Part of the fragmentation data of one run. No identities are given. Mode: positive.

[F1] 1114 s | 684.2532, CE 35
487.218,0.574
487.954,0.318
505.865,1.000
512.921,0.178
589.279,0.064
640.758,0.311

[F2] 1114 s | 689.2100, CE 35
527.265,1.000
528.281,0.026

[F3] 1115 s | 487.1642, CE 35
162.828,0.303
288.771,0.047
308.064,0.165
324.981,1.000
359.804,0.045
378.853,0.028
396.006,0.050
397.131,0.069
402.852,0.067
451.128,0.090
469.250,0.060

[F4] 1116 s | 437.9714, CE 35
394.064,1.000

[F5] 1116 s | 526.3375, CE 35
214.054,0.031
280.261,0.029
347.271,0.054
365.228,1.000
407.181,0.027
427.785,0.034
458.150,0.025
468.476,0.070
481.151,0.138
481.957,0.026
506.536,0.027
507.570,0.152

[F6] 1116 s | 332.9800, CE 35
122.990,1.000
124.074,0.120
135.998,0.040
202.941,0.032
232.184,0.163
252.155,0.119
255.107,0.032
255.966,0.046
271.113,0.075
287.093,0.150
289.124,0.059
291.940,0.335
314.162,0.175
326.347,0.097

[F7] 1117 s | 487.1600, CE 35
162.827,0.282
217.064,0.077
306.964,0.116
325.057,1.000
336.939,0.133
353.238,0.128
361.259,0.086
396.362,0.169
397.116,0.144
405.162,0.097
432.005,0.072
441.121,0.069
443.229,0.045
467.860,0.029

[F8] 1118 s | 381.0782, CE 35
200.955,0.801
217.998,0.141
219.062,0.561
261.141,0.097
319.196,0.138
337.050,0.313
340.067,0.240
343.307,0.173
363.057,1.000
364.388,0.160
372.139,0.937

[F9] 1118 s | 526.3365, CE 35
347.230,0.030
365.260,1.000
390.774,0.026
392.037,0.059
428.217,0.022
437.184,0.073
463.075,0.043
464.759,0.043
467.295,0.029
479.865,0.066
481.177,0.101
495.184,0.032
507.785,0.378

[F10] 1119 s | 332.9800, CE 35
122.983,1.000
124.057,0.045
170.103,0.055
220.011,0.037
232.164,0.052
261.094,0.020
274.057,0.045
275.346,0.036
291.826,0.229
303.933,0.094
314.286,0.057
315.178,0.132

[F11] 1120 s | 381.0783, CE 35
200.796,0.233
219.068,0.490
246.991,0.054
250.115,0.099
274.878,0.150
284.349,0.075
304.875,0.119
308.853,0.058
335.113,0.271
335.922,0.066
336.907,0.135
344.837,0.102
362.880,1.000
372.369,0.175

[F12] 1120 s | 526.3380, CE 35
271.141,0.051
301.795,0.074
348.095,0.049
363.730,0.070
365.226,1.000
374.180,0.039
423.294,0.085
431.108,0.037
444.814,0.046
463.852,0.049
481.055,0.189
498.746,0.058
507.102,0.114
507.829,0.084

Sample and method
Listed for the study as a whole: food metagenome, blank sample
Instrument: LTQ-FT (Thermo Fisher Scientific)
Sample: organism: food metagenome; food: Tofu
Data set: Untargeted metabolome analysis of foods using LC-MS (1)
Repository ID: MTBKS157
